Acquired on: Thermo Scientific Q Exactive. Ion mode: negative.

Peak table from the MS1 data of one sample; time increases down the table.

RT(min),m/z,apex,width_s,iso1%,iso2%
2.76,166.835,5.1e5,6,-,-
2.76,216.981,4.0e5,5,-,-
2.76,462.287,3.6e5,4,-,-
2.76,792.533,3.4e5,19,-,-
2.76,842.534,3.0e5,8,-,-
2.76,164.840,1.2e6,7,-,-
2.76,178.051,3.1e5,9,-,-
2.76,951.544,2.2e5,2,-,-
2.77,127.944,6.1e5,26,-,-
2.77,464.302,4.0e5,17,-,-
2.77,168.832,2.3e5,6,-,-
2.78,162.843,1.2e6,8,-,-
2.78,99.926,3.5e5,5,-,-
2.78,380.490,2.1e5,20,-,-
2.79,300.985,1.9e5,20,-,-
2.79,311.115,1.8e5,11,-,-
2.79,108.920,9.2e5,28,-,-
2.79,94.991,2.6e5,20,-,-
2.79,434.491,2.4e5,17,-,-
2.80,382.487,5.5e5,25,-,-
2.80,110.917,3.3e5,25,-,-
2.80,514.994,2.0e5,21,-,-
2.82,299.986,8.9e5,27,-,-
2.82,499.656,2.8e5,16,-,-
2.82,210.932,2.0e5,27,-,-
2.82,208.935,4.6e5,13,-,-
2.83,840.004,2.5e5,21,-,-
2.83,277.479,2.1e5,18,-,-
2.83,175.025,1.9e5,6,-,-
2.84,595.498,2.2e5,26,-,-
2.84,291.210,3.2e5,25,-,-
2.85,487.494,2.2e5,19,-,-
2.86,275.482,2.9e5,19,-,-
2.86,465.985,2.4e5,18,-,-
2.86,542.494,1.9e5,22,-,-
2.86,358.981,5.7e5,27,-,-
2.86,410.985,3.7e5,25,-,-
2.86,570.993,1.8e5,21,-,-
2.87,246.983,1.1e6,29,-,-
2.87,385.482,2.2e5,23,-,-
2.87,488.493,3.2e5,25,-,-
2.87,622.998,2.6e5,21,-,-
2.87,327.234,2.3e5,16,-,-
2.87,624.995,2.1e5,22,-,-
2.88,515.993,4.7e5,25,-,-
2.88,622.000,2.0e5,23,-,-
2.89,252.974,4.3e5,25,-,-
2.89,146.967,3.1e5,25,-,-
2.89,783.006,2.1e5,22,-,-
2.89,339.211,2.1e5,18,-,-
2.90,500.322,2.4e5,15,-,-
2.91,321.239,2.0e5,20,-,-
2.91,330.482,1.3e6,26,-,-
2.91,331.481,7.8e5,26,-,-
2.91,332.479,3.7e5,24,-,-
2.91,127.017,3.0e5,24,-,-
2.91,623.997,2.7e5,23,-,-
2.92,328.485,1.3e6,26,-,-
2.92,460.993,7.8e5,28,-,-
2.92,695.999,2.2e5,19,-,-
2.92,356.984,1.5e6,26,-,-
2.92,409.987,8.7e5,26,-,-
2.92,327.486,7.5e5,25,-,-
2.92,407.990,6.3e5,27,-,-
2.92,276.480,2.7e5,19,-,-
2.92,695.334,2.5e5,15,-,-
2.92,694.667,2.5e5,12,-,-
2.93,464.987,8.7e5,26,-,-
2.93,319.241,5.5e5,23,-,-
2.93,489.491,4.6e5,26,-,-
2.93,381.488,4.0e5,25,-,-
2.93,838.007,3.8e5,20,55,-
2.93,352.990,3.4e5,23,-,-
2.93,302.982,3.3e5,24,-,-
2.93,694.002,2.5e5,8,-,-
2.93,785.003,2.4e5,20,-,-
2.93,837.008,2.3e5,12,83,-
2.94,74.940,1.1e6,27,-,-
2.94,384.484,3.7e5,25,-,-
2.94,498.991,3.0e5,18,-,-
2.94,91.967,6.0e5,27,-,-
2.94,408.988,4.6e5,25,-,-
2.94,693.336,1.8e5,16,-,-
2.95,305.977,6.4e5,28,-,-
2.95,596.496,2.9e5,21,-,-
2.95,598.494,2.2e5,18,-,-
2.95,354.987,1.3e6,28,-,-
2.95,463.988,5.0e5,25,-,-
2.95,466.984,3.6e5,27,-,-
2.95,437.487,3.2e5,22,-,-
2.95,836.010,2.8e5,19,-,-
2.95,497.660,2.8e5,12,-,-
2.95,178.950,1.9e5,26,-,-
2.96,303.980,1.5e6,29,-,-
2.96,436.488,4.2e5,24,-,-
2.96,491.488,4.0e5,24,-,-
2.96,438.485,2.6e5,23,-,-
2.96,492.487,2.3e5,22,49,-
2.96,836.676,2.1e5,22,-,-
2.97,106.923,9.7e5,26,-,-
2.98,199.970,8.1e5,29,-,-
2.98,498.325,3.7e5,15,-,-
2.98,458.996,2.1e5,25,-,-
2.98,427.654,2.0e5,17,-,-
2.99,462.990,1.3e6,27,-,-
2.99,250.977,1.1e6,29,-,-
2.99,357.982,6.8e5,26,-,-
2.99,353.988,4.6e5,24,-,-
2.99,517.990,4.1e5,26,36,-
2.99,513.996,2.4e5,25,-,-
2.99,516.991,2.3e5,24,-,-
2.99,355.985,1.2e6,25,-,-
2.99,383.485,5.3e5,25,-,-
2.99,490.490,4.5e5,26,-,-
2.99,461.991,4.4e5,26,-,-
2.99,173.082,2.1e5,49,-,-
2.99,543.493,2.0e5,22,-,-
2.99,326.488,1.9e5,20,-,-
3.00,435.490,3.4e5,22,-,-
3.00,839.337,1.8e5,13,-,-
3.01,597.495,2.7e5,20,-,-
3.01,159.030,2.5e5,42,-,-
3.01,411.984,5.0e5,25,-,-
3.02,117.056,2.7e5,52,-,-
3.03,108.030,2.9e5,14,-,-
3.04,123.049,5.6e5,16,-,-
3.05,189.041,6.5e5,42,-,-
3.05,103.040,4.0e5,46,-,-
3.05,92.035,3.5e5,21,-,-
3.05,131.071,2.3e5,50,-,-
3.06,145.051,5.9e5,22,-,-
3.06,77.015,2.4e5,17,-,-
3.06,146.867,2.3e5,16,-,-
3.06,144.030,2.2e5,14,-,-
3.06,96.922,6.4e5,53,-,-
3.06,131.035,3.1e5,43,-,-
3.07,116.973,5.7e5,53,-,-
3.07,158.082,4.5e5,45,-,-
3.08,105.038,2.5e5,30,-,-
3.09,121.031,1.9e5,58,-,-
3.09,198.955,3.2e5,26,-,-
3.10,159.086,3.0e5,43,-,-
3.13,200.932,2.0e5,51,-,-
3.14,106.041,2.2e5,3,-,-
3.15,134.047,2.2e5,45,-,-
3.17,116.072,8.1e5,49,-,-
3.17,179.038,2.7e5,55,-,-
3.18,122.033,2.0e5,66,-,-
3.19,130.087,1.3e6,51,-,-
3.22,119.017,2.2e5,55,-,-
3.22,138.020,2.0e5,76,-,-
3.25,166.051,1.8e5,33,-,-
3.25,840.577,1.9e5,14,-,-
3.28,277.130,2.2e5,37,-,-
3.28,151.040,2.0e5,49,-,-
3.33,218.104,7.8e5,35,-,-
3.37,85.030,1.8e5,51,-,-
3.37,118.970,1.9e5,51,-,-
3.54,71.014,7.2e5,27,-,-
3.54,144.870,2.4e5,7,-,-
3.56,330.919,3.1e5,21,24,-
3.56,252.942,2.1e5,22,-,-
3.59,120.038,1.8e5,64,-,-
3.64,219.176,2.2e5,96,-,-
3.66,86.000,1.2e6,37,-,-
3.67,186.104,1.9e5,29,-,-
3.70,339.200,4.1e5,22,-,-
3.70,395.275,2.2e5,20,-,-
3.72,269.249,2.3e5,15,-,-
3.73,80.917,1.3e6,13,-,-
3.73,78.919,1.1e6,14,-,-
3.73,144.046,9.1e5,21,-,-
3.73,281.249,8.1e5,15,-,-
3.73,325.185,5.7e5,23,-,-
3.75,323.091,1.9e5,15,-,-
3.76,265.148,2.6e5,24,16,-
3.77,372.304,2.1e5,22,-,-
3.78,135.045,2.9e5,26,-,-
3.78,311.169,6.8e5,23,20,-
3.78,253.218,4.8e5,13,17,-
3.78,297.153,3.6e5,23,18,-
3.78,255.197,2.6e5,14,16,-
3.81,241.218,4.1e5,13,16,-
3.81,248.080,2.7e5,19,-,-
3.82,227.202,6.2e5,13,15,-
3.82,208.986,2.4e5,21,-,-
3.84,126.905,2.3e5,24,-,-
3.85,223.997,5.9e5,11,-,-
3.87,329.153,2.5e5,11,-,-
3.89,225.994,1.8e5,10,-,-
3.90,277.130,2.8e5,14,-,-
3.90,199.171,5.7e5,11,-,-
3.90,243.160,2.5e5,9,-,-
3.90,116.004,2.5e5,215,-,-
3.91,293.176,6.6e5,12,21,-
3.91,253.085,3.2e5,15,-,-
3.92,98.949,4.5e5,16,-,-
3.92,275.114,2.3e5,18,-,-
3.93,269.213,3.1e5,10,-,-
3.94,171.139,4.8e5,9,13,-
